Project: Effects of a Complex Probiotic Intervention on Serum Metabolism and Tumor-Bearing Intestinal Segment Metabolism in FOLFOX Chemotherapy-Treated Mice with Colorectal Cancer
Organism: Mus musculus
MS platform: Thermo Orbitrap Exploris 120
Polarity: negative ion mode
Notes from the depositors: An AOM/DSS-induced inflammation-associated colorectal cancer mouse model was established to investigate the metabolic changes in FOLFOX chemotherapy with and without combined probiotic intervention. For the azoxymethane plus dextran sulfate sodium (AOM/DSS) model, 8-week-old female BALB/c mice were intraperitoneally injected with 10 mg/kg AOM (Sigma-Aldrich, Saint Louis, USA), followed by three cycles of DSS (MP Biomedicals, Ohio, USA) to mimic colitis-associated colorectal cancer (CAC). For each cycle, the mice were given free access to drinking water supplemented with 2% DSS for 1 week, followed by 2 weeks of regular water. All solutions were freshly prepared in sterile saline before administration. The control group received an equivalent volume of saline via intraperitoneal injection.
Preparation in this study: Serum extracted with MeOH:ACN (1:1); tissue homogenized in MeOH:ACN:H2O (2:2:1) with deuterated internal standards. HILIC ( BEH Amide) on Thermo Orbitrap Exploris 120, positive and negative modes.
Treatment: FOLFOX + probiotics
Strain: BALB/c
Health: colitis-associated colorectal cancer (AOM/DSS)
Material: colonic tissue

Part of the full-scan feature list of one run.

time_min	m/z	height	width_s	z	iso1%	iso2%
1.80	572.240	3.7e5	5	-	-	-
1.80	967.548	3.2e5	3	-	-	-
1.80	98.171	3.1e5	3	-	-	-
1.80	360.158	3.1e5	5	-	-	-
1.80	843.537	2.5e5	3	-	-	-
1.80	630.381	2.4e5	3	-	-	-
1.80	286.103	2.2e5	4	-	-	-
1.80	484.280	2.2e5	4	-	-	-
1.80	638.438	2.1e5	3	-	-	-
1.80	947.585	1.9e5	3	-	-	-
1.80	209.045	1.6e5	8	-	-	-
1.81	247.111	1.8e6	4	-	-	-
1.81	578.344	1.4e6	5	1	40	-
1.81	596.285	1.3e6	4	1	29	-
1.81	263.077	1.3e6	5	2	30	-
1.81	612.259	7.6e5	4	-	-	-
1.81	923.587	6.8e5	3	1	47	-
1.81	871.529	5.4e5	3	1	49	-
1.81	243.134	5.1e5	4	-	-	-
1.81	999.568	4.4e5	3	-	-	-
1.81	599.259	4.1e5	4	-	-	-
1.81	1009.614	3.9e5	3	-	-	-
1.81	234.079	3.8e5	3	-	-	-
1.81	714.351	3.6e5	3	-	-	-
1.81	128.572	3.3e5	3	-	-	-
1.81	636.422	3.1e5	4	-	-	-
1.81	615.233	3.1e5	4	-	-	-
1.81	112.040	3.0e5	26	-	-	-
1.81	588.214	2.7e5	3	-	-	-
1.81	1033.613	2.4e5	3	-	-	-
1.81	845.554	2.3e5	9	-	-	-
1.81	921.569	2.2e5	3	-	-	-
1.81	281.175	2.0e5	6	-	-	-
1.82	221.083	1.1e6	4	2	28	-
1.82	109.040	9.4e5	18	-	-	-
1.82	443.172	9.2e5	4	-	-	-
1.82	975.570	7.3e5	3	1	52	-
1.82	190.017	7.0e5	5	-	-	-
1.82	407.279	5.2e5	10	-	-	-
1.82	448.281	4.8e5	5	-	-	-
1.82	534.257	4.7e5	4	-	-	-
1.82	856.506	3.5e5	4	-	-	-
1.82	855.498	3.4e5	3	-	-	-
1.82	973.554	3.4e5	3	-	-	-
1.82	148.040	2.8e5	24	-	-	-
1.82	114.056	2.0e5	26	-	-	-
1.82	358.197	1.9e5	5	-	-	-
1.82	72.009	1.8e5	31	-	-	-
1.83	74.035	7.4e5	3	-	-	-
1.83	616.345	6.9e5	3	1	35	-
1.83	1037.578	6.8e5	3	1	68	-
1.83	499.276	6.5e5	5	-	-	-
1.83	897.571	5.5e5	3	-	-	-
1.83	479.276	4.6e5	34	-	-	-
1.83	636.313	2.9e5	3	-	-	-
1.83	356.170	1.9e5	11	-	-	-
1.83	74.024	1.9e5	15	-	-	-
1.84	838.557	1.9e6	3	1	45	14
1.84	1037.644	1.6e6	3	1	53	24
1.84	873.572	1.4e6	3	1	44	-
1.84	628.307	1.0e6	5	1	29	-
1.84	808.510	9.9e5	3	1	51	-
1.84	962.560	9.9e5	3	1	59	-
1.84	608.391	9.1e5	5	1	38	26
1.84	806.495	8.0e5	3	1	47	-
1.84	832.508	7.2e5	5	-	-	-
1.84	210.016	6.7e5	10	-	-	-
1.84	986.559	6.3e5	3	1	46	-
1.84	688.297	4.9e5	3	-	-	-
1.84	985.659	4.8e5	4	-	-	-
1.84	90.059	4.4e5	3	-	-	-
1.84	386.163	4.0e5	5	-	-	-
1.84	983.642	3.8e5	5	-	-	-
1.84	1009.548	3.8e5	3	-	-	-
1.84	595.206	3.4e5	3	-	-	-
1.84	268.030	3.3e5	13	-	-	-
1.84	537.232	3.0e5	5	-	-	-
1.84	421.192	2.6e5	4	-	-	-
1.86	959.643	1.5e6	3	1	43	-
1.86	258.054	1.2e6	5	-	-	-
1.86	442.206	1.1e6	3	-	-	-
1.86	610.296	1.1e6	3	-	-	-
1.86	205.028	1.0e6	12	-	-	-
1.86	434.266	8.5e5	4	-	-	-
1.86	957.629	8.1e5	3	-	-	-
1.86	476.277	7.0e5	5	-	-	-
1.86	414.125	6.8e5	4	-	-	-
1.86	782.496	6.8e5	3	-	-	-
1.86	1035.629	6.2e5	3	1	64	-
1.86	699.383	6.0e5	3	-	-	-
1.86	700.405	5.9e5	3	-	-	-
1.86	586.299	5.6e5	3	-	-	-
1.86	275.008	5.5e5	5	-	-	-
1.86	574.299	4.5e5	3	-	-	-
1.86	250.038	4.1e5	5	-	-	-
1.86	236.041	4.0e5	3	-	-	-
1.86	429.097	3.6e5	4	-	-	-
1.86	179.032	3.2e5	13	-	-	-
1.86	293.036	2.9e5	3	-	-	-
1.86	853.591	2.8e5	3	-	-	-
1.86	777.574	2.7e5	4	-	-	-
1.86	251.951	2.4e5	3	-	-	-
1.86	309.014	2.3e5	3	-	-	-
1.86	115.998	2.0e5	4	-	-	-
1.87	558.332	1.8e6	4	1	30	36
1.87	100.004	1.5e6	35	-	-	-
1.87	130.014	1.2e6	25	-	-	-
1.87	261.090	9.3e5	4	-	-	-
1.87	534.354	8.7e5	4	-	-	-
1.87	556.316	8.6e5	4	-	-	-
1.87	606.375	8.2e5	5	1	34	-
1.87	422.266	7.3e5	3	-	-	-
1.87	521.259	7.1e5	6	-	-	-
1.87	784.509	6.4e5	3	-	-	-
1.87	698.387	5.8e5	3	-	-	-
1.87	74.932	5.5e5	3	-	-	-
1.87	250.057	5.4e5	3	-	-	-
1.87	158.082	5.4e5	3	-	-	-
1.87	686.387	4.9e5	3	-	-	-
1.87	321.050	4.9e5	6	-	-	-
1.87	119.034	3.8e5	6	-	-	-
1.87	169.061	3.8e5	11	-	-	-
1.87	255.046	3.6e5	8	-	-	-
1.87	624.384	3.4e5	3	-	-	-
1.87	587.356	3.3e5	3	-	-	-
1.87	664.378	3.2e5	3	-	-	-
1.87	324.086	3.2e5	3	-	-	-
1.87	831.499	2.9e5	4	-	-	-
1.87	72.993	2.7e5	26	-	-	-
1.87	604.360	2.5e5	4	-	-	-
1.87	215.018	2.4e5	4	-	-	-
1.87	251.977	2.4e5	3	-	-	-
1.87	118.014	2.2e5	36	-	-	-
1.87	255.067	2.2e5	3	-	-	-
1.87	126.030	2.2e5	3	-	-	-
1.87	270.108	1.7e5	17	-	-	-
1.87	219.175	1.6e5	41	-	-	-
1.88	432.222	1.6e6	6	1	21	-
1.88	508.339	6.1e5	5	-	-	-
1.88	670.356	6.0e5	3	-	-	-
1.88	660.372	4.4e5	3	-	-	-
1.88	760.511	3.2e5	4	-	-	-
1.88	84.009	2.3e5	34	-	-	-
1.88	779.590	2.2e5	3	-	-	-
1.88	389.289	2.1e5	39	-	-	-
1.89	506.323	1.9e6	4	1	28	-
1.89	241.057	1.2e6	3	-	-	-
1.89	441.087	9.1e5	3	1	44	-
1.89	568.360	7.4e5	4	1	43	-
1.89	658.357	6.3e5	4	-	-	-
1.89	457.061	5.7e5	3	-	-	-
1.89	408.250	5.2e5	3	-	-	-
1.89	349.075	4.8e5	2	-	-	-
1.89	854.436	3.1e5	3	-	-	-
1.89	171.040	2.9e5	27	-	-	-
1.89	477.139	2.5e5	3	-	-	-
1.89	188.056	2.4e5	9	-	-	-
1.89	114.936	2.2e5	47	-	-	-
1.89	366.104	2.1e5	7	-	-	-
1.90	578.344	1.7e6	5	-	-	-
1.90	281.050	1.6e6	7	-	-	-
1.90	263.039	1.1e6	7	-	-	-
1.90	280.066	1.0e6	6	-	-	-
1.90	352.123	9.1e5	7	-	-	-
1.90	687.185	9.0e5	3	-	-	-
1.90	598.370	5.6e5	3	-	-	-
1.90	704.362	5.0e5	4	-	-	-
1.90	223.038	3.5e5	3	-	-	-
1.90	730.377	2.0e5	8	-	-	-
1.90	239.076	1.9e5	11	-	-	-
1.91	608.354	1.7e6	3	1	33	-
1.91	504.307	1.2e6	5	1	32	-
1.91	303.049	1.2e6	8	-	-	-
1.91	557.134	9.4e5	6	1	47	-
1.91	573.105	9.1e5	5	1	21	-
1.91	235.108	8.8e5	3	-	-	-
1.91	786.403	6.9e5	3	-	-	-
1.91	530.300	6.7e5	5	-	-	-
1.91	1071.313	5.6e5	3	1	49	-
1.91	305.046	5.1e5	5	-	-	-
1.91	914.435	4.6e5	4	1	60	-
1.91	825.215	4.4e5	3	-	-	-
1.91	494.323	3.8e5	4	-	-	-
1.91	222.043	3.2e5	3	-	-	-
1.91	841.190	2.4e5	4	-	-	-
1.91	532.297	2.4e5	4	-	-	-
1.91	647.163	2.0e5	3	-	-	-
1.91	656.339	2.0e5	7	-	-	-
1.91	289.036	1.9e5	11	-	-	-
1.91	70.260	1.9e5	3	-	-	-
1.91	791.590	1.6e5	6	-	-	-
1.92	852.435	1.7e6	3	1	45	-
1.92	825.398	1.3e6	4	-	-	-
1.92	221.011	1.2e6	5	-	-	-
1.92	973.622	1.0e6	3	-	-	-
1.92	135.032	6.6e5	4	-	-	-
1.92	798.380	4.8e5	3	-	-	-
1.92	502.292	4.4e5	4	-	-	-
1.92	1093.480	3.8e5	3	-	-	-
1.92	492.307	3.4e5	3	-	-	-
